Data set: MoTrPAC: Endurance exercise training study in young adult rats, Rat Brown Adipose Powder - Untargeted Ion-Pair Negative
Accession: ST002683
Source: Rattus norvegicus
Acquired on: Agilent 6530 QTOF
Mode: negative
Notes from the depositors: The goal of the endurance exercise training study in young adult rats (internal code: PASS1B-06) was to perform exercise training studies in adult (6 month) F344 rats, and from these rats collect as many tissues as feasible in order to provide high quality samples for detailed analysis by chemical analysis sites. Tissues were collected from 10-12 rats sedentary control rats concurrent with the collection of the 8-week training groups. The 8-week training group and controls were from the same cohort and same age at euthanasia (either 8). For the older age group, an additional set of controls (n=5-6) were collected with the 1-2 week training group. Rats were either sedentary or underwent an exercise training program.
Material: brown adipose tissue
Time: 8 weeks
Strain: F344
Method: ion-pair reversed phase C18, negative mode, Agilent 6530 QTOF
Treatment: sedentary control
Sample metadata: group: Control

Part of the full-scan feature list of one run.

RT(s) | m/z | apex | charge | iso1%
157 | 662.986 | 2.7e3 | - | -
157 | 410.940 | 2.6e3 | - | -
157 | 447.921 | 2.4e3 | - | -
157 | 716.950 | 2.2e3 | - | -
157 | 365.919 | 2.2e3 | - | -
157 | 650.932 | 2.2e3 | - | -
157 | 512.933 | 2.1e3 | - | -
157 | 528.906 | 2.1e3 | - | -
158 | 398.982 | 9.5e3 | 1 | 17
158 | 516.954 | 6.1e3 | - | -
158 | 638.974 | 5.8e3 | 1 | 34
158 | 545.015 | 4.7e3 | - | -
158 | 576.940 | 4.1e3 | 1 | 35
158 | 592.938 | 3.2e3 | - | -
158 | 429.949 | 3.0e3 | - | -
158 | 536.907 | 2.9e3 | - | -
158 | 494.936 | 2.7e3 | - | -
158 | 610.905 | 2.3e3 | - | -
158 | 734.925 | 2.3e3 | - | -
158 | 594.936 | 2.1e3 | - | -
159 | 532.922 | 2.7e3 | - | -
160 | 434.951 | 4.5e3 | - | -
160 | 505.001 | 4.2e3 | - | -
160 | 314.873 | 3.1e3 | - | -
160 | 435.964 | 2.8e3 | - | -
160 | 450.922 | 2.6e3 | - | -
160 | 552.885 | 2.4e3 | - | -
160 | 698.939 | 2.2e3 | - | -
161 | 452.916 | 2.2e3 | - | -
163 | 514.955 | 2.1e3 | - | -
164 | 368.920 | 2.4e3 | - | -
167 | 338.999 | 2.4e3 | - | -
169 | 217.854 | 3.6e3 | - | -
178 | 369.053 | 2.2e3 | 1 | 25
181 | 129.061 | 5.7e3 | - | -
181 | 305.023 | 3.7e3 | - | -
181 | 287.050 | 2.6e3 | - | -
182 | 327.005 | 2.4e3 | - | -
186 | 387.118 | 4.6e3 | - | -
189 | 358.947 | 3.5e3 | - | -
189 | 476.965 | 2.6e3 | - | -
189 | 368.924 | 2.5e3 | - | -
190 | 276.942 | 3.4e3 | - | -
191 | 534.917 | 3.1e3 | - | -
192 | 412.934 | 2.1e3 | - | -
192 | 370.919 | 2.1e3 | - | -
194 | 234.866 | 2.2e3 | - | -
197 | 450.921 | 2.2e3 | - | -
197 | 452.915 | 2.1e3 | - | -
198 | 232.870 | 4.1e3 | - | -
199 | 610.908 | 2.4e3 | - | -
200 | 574.949 | 3.3e3 | - | -
200 | 598.956 | 3.3e3 | - | -
200 | 505.001 | 2.9e3 | - | -
200 | 616.923 | 2.1e3 | - | -
201 | 334.977 | 3.2e3 | - | -
201 | 436.949 | 2.6e3 | - | -
202 | 534.924 | 2.8e3 | - | -
202 | 492.943 | 2.8e3 | - | -
202 | 476.962 | 2.8e3 | - | -
203 | 158.939 | 8.4e3 | - | -
203 | 314.874 | 2.3e3 | - | -
203 | 658.939 | 2.1e3 | - | -
204 | 516.955 | 5.2e3 | - | -
204 | 422.998 | 4.9e3 | - | -
204 | 296.902 | 2.6e3 | - | -
204 | 522.967 | 2.3e3 | - | -
204 | 536.918 | 2.1e3 | - | -
205 | 510.936 | 2.6e3 | - | -
205 | 592.937 | 2.5e3 | - | -
206 | 347.947 | 2.4e3 | - | -
207 | 416.979 | 4.0e3 | - | -
209 | 440.966 | 3.0e3 | - | -
209 | 368.923 | 2.6e3 | - | -
209 | 390.861 | 2.4e3 | - | -
209 | 352.947 | 2.3e3 | - | -
210 | 249.978 | 3.8e3 | - | -
210 | 447.922 | 3.1e3 | - | -
212 | 518.951 | 2.7e3 | - | -
212 | 176.988 | 2.4e3 | - | -
212 | 189.957 | 2.4e3 | - | -
212 | 540.971 | 2.1e3 | - | -
213 | 365.919 | 3.6e3 | - | -
213 | 435.963 | 2.6e3 | - | -
213 | 511.951 | 2.6e3 | - | -
214 | 340.995 | 4.4e3 | - | -
214 | 580.984 | 2.8e3 | - | -
214 | 576.937 | 2.4e3 | - | -
215 | 498.983 | 4.4e3 | - | -
215 | 318.975 | 2.5e3 | - | -
215 | 558.958 | 2.4e3 | 1 | 47
215 | 218.007 | 2.4e3 | - | -
216 | 291.989 | 6.7e3 | - | -
216 | 267.935 | 3.7e3 | - | -
216 | 482.980 | 3.1e3 | - | -
216 | 525.039 | 2.5e3 | - | -
216 | 522.966 | 2.2e3 | - | -
216 | 492.943 | 2.2e3 | - | -
217 | 425.063 | 5.3e3 | - | -
217 | 443.036 | 5.2e3 | 1 | 23
